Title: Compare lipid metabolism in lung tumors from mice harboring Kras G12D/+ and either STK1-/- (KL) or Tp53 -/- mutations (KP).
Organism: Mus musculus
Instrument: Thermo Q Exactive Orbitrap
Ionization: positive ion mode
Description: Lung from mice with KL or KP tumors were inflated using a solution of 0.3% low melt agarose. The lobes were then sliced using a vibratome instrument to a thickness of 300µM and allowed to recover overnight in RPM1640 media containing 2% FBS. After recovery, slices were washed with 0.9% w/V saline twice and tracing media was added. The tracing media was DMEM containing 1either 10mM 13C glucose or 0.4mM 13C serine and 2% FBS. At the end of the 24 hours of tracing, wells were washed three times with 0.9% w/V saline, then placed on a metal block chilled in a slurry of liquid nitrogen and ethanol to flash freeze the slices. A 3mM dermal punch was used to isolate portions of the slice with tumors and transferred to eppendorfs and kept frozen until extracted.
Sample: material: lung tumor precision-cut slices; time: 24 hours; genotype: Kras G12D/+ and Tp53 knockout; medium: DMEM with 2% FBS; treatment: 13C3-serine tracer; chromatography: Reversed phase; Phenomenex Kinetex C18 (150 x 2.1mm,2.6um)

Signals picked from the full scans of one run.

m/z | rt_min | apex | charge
876.872 | 13.61 | 1.6e6 | -
724.697 | 13.61 | 1.5e6 | -
879.883 | 13.61 | 1.4e6 | -
857.748 | 13.61 | 1.1e6 | -
1686.549 | 13.61 | 9.4e5 | 1
874.653 | 13.61 | 6.1e6 | 1
861.682 | 13.61 | 5.4e6 | -
957.867 | 13.61 | 4.1e6 | -
1000.813 | 13.61 | 3.7e6 | 1
580.529 | 13.61 | 2.5e6 | 1
868.847 | 13.61 | 2.0e6 | -
907.824 | 13.61 | 1.4e6 | -
848.615 | 13.61 | 1.3e6 | 1
568.530 | 13.61 | 1.3e6 | -
878.880 | 13.61 | 1.0e6 | -
795.645 | 13.61 | 7.2e5 | -
788.544 | 13.61 | 7.0e5 | -
910.777 | 13.61 | 6.7e5 | -
971.789 | 13.61 | 6.0e5 | -
808.623 | 13.61 | 5.6e5 | -
834.679 | 13.61 | 5.4e5 | -
833.711 | 13.62 | 5.4e6 | 1
647.501 | 13.62 | 1.5e6 | 1
651.648 | 13.62 | 8.5e5 | -
916.855 | 13.62 | 8.1e5 | -
1683.539 | 13.62 | 5.7e5 | 1
856.723 | 13.63 | 2.1e6 | 1
877.662 | 13.63 | 1.0e6 | -
863.688 | 13.63 | 7.4e5 | -
962.798 | 13.63 | 6.6e5 | -
832.241 | 13.64 | 5.3e6 | 1
780.671 | 13.64 | 2.4e6 | 1
909.772 | 13.64 | 1.9e6 | -
874.725 | 13.64 | 1.2e6 | -
820.663 | 13.64 | 1.2e6 | 1
595.530 | 13.65 | 3.7e6 | 1
756.552 | 13.65 | 6.8e5 | -
784.585 | 13.65 | 5.8e5 | -
596.598 | 13.66 | 4.9e6 | -
617.512 | 13.66 | 4.6e6 | 1
597.601 | 13.66 | 3.5e6 | -
598.604 | 13.66 | 2.8e6 | 1
859.727 | 13.66 | 2.1e6 | 1
1503.355 | 13.66 | 7.8e5 | 1
960.877 | 13.67 | 3.2e6 | 1
826.669 | 13.67 | 2.0e6 | -
705.661 | 13.67 | 1.5e6 | 1
611.596 | 13.67 | 1.4e6 | -
759.637 | 13.67 | 5.4e5 | -
890.663 | 13.68 | 2.1e6 | -
610.592 | 13.68 | 1.9e6 | -
1292.220 | 13.68 | 1.7e6 | 1
793.698 | 13.68 | 1.6e6 | -
684.569 | 13.68 | 1.5e6 | 1
878.760 | 13.68 | 1.3e6 | -
1076.790 | 13.68 | 1.2e6 | -
1314.202 | 13.68 | 1.2e6 | 1
864.646 | 13.68 | 1.0e6 | -
1505.364 | 13.68 | 9.4e5 | 1
1526.345 | 13.68 | 6.1e5 | 1
874.632 | 13.68 | 8.7e5 | -
724.645 | 13.68 | 7.6e5 | -
815.554 | 13.68 | 6.2e5 | -
764.522 | 13.68 | 5.4e5 | -
640.624 | 13.69 | 2.9e6 | 1
1501.349 | 13.69 | 1.2e6 | 1
891.667 | 13.70 | 1.1e6 | -
824.697 | 13.70 | 1.1e6 | 1
1002.773 | 13.70 | 9.6e5 | 1
1077.793 | 13.70 | 7.1e5 | -
876.661 | 13.71 | 1.2e6 | -
827.672 | 13.71 | 9.4e5 | -
554.523 | 13.71 | 5.8e5 | -
996.801 | 13.72 | 3.7e6 | -
570.545 | 13.72 | 1.4e6 | -
875.636 | 13.72 | 6.6e5 | -
814.633 | 13.72 | 5.7e5 | -
824.616 | 13.73 | 5.4e6 | 1
837.682 | 13.73 | 5.3e6 | 1
959.874 | 13.73 | 4.9e6 | -
823.666 | 13.73 | 4.6e6 | 1
881.800 | 13.73 | 9.3e5 | -
652.538 | 13.73 | 7.8e5 | -
536.512 | 13.73 | 7.4e5 | -
879.763 | 13.74 | 7.3e5 | -
630.545 | 13.74 | 7.3e5 | -
804.694 | 13.75 | 5.1e6 | 1
669.545 | 13.75 | 2.3e6 | 1
553.519 | 13.75 | 1.4e6 | -
571.549 | 13.75 | 6.5e5 | -
917.836 | 13.75 | 6.3e5 | -
916.679 | 13.75 | 2.9e6 | -
691.527 | 13.75 | 1.9e6 | 1
535.509 | 13.75 | 1.7e6 | -
998.808 | 13.75 | 1.4e6 | -
651.535 | 13.75 | 1.3e6 | -
624.620 | 13.75 | 1.2e6 | 1
668.561 | 13.75 | 1.1e6 | 1
956.864 | 13.76 | 5.1e6 | -
649.517 | 13.76 | 4.2e6 | 1
623.501 | 13.76 | 3.3e6 | 1
622.613 | 13.76 | 3.0e6 | 1
608.598 | 13.76 | 2.0e6 | 1
609.524 | 13.76 | 1.3e6 | 1
1052.790 | 13.76 | 7.7e5 | 1
865.716 | 13.76 | 6.6e5 | -
991.818 | 13.76 | 5.8e5 | -
590.587 | 13.77 | 2.4e6 | 1
740.522 | 13.77 | 1.1e6 | -
654.597 | 13.77 | 8.2e5 | -
794.605 | 13.77 | 5.8e5 | -
660.558 | 13.78 | 1.8e6 | 1
917.681 | 13.78 | 1.5e6 | -
962.757 | 13.78 | 9.5e5 | 1
971.728 | 13.78 | 8.3e5 | -
883.808 | 13.78 | 8.3e5 | -
918.847 | 13.78 | 5.9e5 | -
858.791 | 13.79 | 5.5e6 | 1
893.700 | 13.79 | 1.9e6 | -
954.828 | 13.79 | 1.3e6 | -
974.819 | 13.79 | 8.8e5 | -
748.528 | 13.79 | 6.2e5 | -
979.806 | 13.79 | 5.9e5 | -
658.613 | 13.79 | 5.8e5 | -
954.751 | 13.80 | 6.0e6 | 1
938.851 | 13.80 | 2.1e6 | -
958.870 | 13.80 | 2.1e6 | -
932.863 | 13.80 | 1.3e6 | 1
772.666 | 13.80 | 1.2e6 | 1
861.801 | 13.80 | 6.7e5 | -
688.621 | 13.80 | 6.4e5 | -
741.526 | 13.80 | 5.8e5 | -
997.805 | 13.81 | 2.8e6 | -
732.590 | 13.81 | 1.5e6 | 1
914.793 | 13.81 | 9.2e5 | -
849.682 | 13.81 | 8.7e5 | -
942.863 | 13.81 | 7.4e5 | -
826.633 | 13.82 | 3.3e6 | 1
953.828 | 13.82 | 2.6e6 | -
838.713 | 13.82 | 1.4e6 | -
599.503 | 13.82 | 1.3e6 | -
694.611 | 13.82 | 7.6e5 | -
840.720 | 13.82 | 7.0e5 | -
887.821 | 13.82 | 5.9e5 | -
970.725 | 13.82 | 1.5e6 | -
1028.789 | 13.82 | 1.3e6 | 1
945.731 | 13.82 | 7.5e5 | -
903.786 | 13.82 | 6.0e5 | -
594.546 | 13.83 | 4.6e6 | 1
673.632 | 13.83 | 3.0e6 | 1
808.622 | 13.83 | 2.5e6 | 1
935.839 | 13.83 | 1.4e6 | -
897.713 | 13.83 | 1.4e6 | 1
884.809 | 13.83 | 1.2e6 | 1
932.832 | 13.83 | 1.2e6 | -
976.766 | 13.83 | 7.3e5 | 1
654.618 | 13.84 | 3.9e6 | 1
860.798 | 13.84 | 1.3e6 | -
948.743 | 13.84 | 8.5e5 | -
914.661 | 13.84 | 5.5e5 | -
943.866 | 13.85 | 6.8e5 | -
740.640 | 13.85 | 5.5e5 | -
672.629 | 13.86 | 5.9e6 | -
881.739 | 13.86 | 5.0e6 | -
838.768 | 13.86 | 4.5e6 | -
951.741 | 13.86 | 4.3e6 | 1
667.527 | 13.86 | 4.1e6 | 1
952.825 | 13.86 | 2.0e6 | -
728.634 | 13.86 | 1.4e6 | -
940.856 | 13.86 | 1.3e6 | -
934.836 | 13.86 | 1.1e6 | -
967.715 | 13.86 | 1.0e6 | 1
917.802 | 13.86 | 9.2e5 | 1
836.544 | 13.86 | 7.7e5 | -
932.767 | 13.87 | 3.3e6 | -
772.274 | 13.87 | 2.9e6 | 1
896.711 | 13.87 | 2.4e6 | -
879.793 | 13.87 | 1.6e6 | -
933.833 | 13.87 | 1.1e6 | -
578.513 | 13.87 | 8.5e5 | -
931.771 | 13.87 | 8.0e5 | -
804.648 | 13.87 | 7.7e5 | -
953.807 | 13.87 | 7.3e5 | -
886.819 | 13.87 | 7.3e5 | -
934.776 | 13.87 | 6.1e5 | -
713.591 | 13.87 | 5.5e5 | -
905.791 | 13.88 | 1.3e6 | -
939.854 | 13.89 | 2.5e6 | -
625.517 | 13.89 | 2.4e6 | 1
836.761 | 13.89 | 1.7e6 | -
585.524 | 13.89 | 1.7e6 | 1
936.841 | 13.89 | 1.4e6 | -
774.637 | 13.89 | 1.3e6 | 1
906.793 | 13.89 | 1.3e6 | -
916.833 | 13.89 | 9.2e5 | -
600.556 | 13.89 | 1.6e6 | -
941.859 | 13.89 | 1.2e6 | -
896.637 | 13.89 | 8.5e5 | 1
738.603 | 13.89 | 6.5e5 | -
758.606 | 13.90 | 3.7e6 | 1
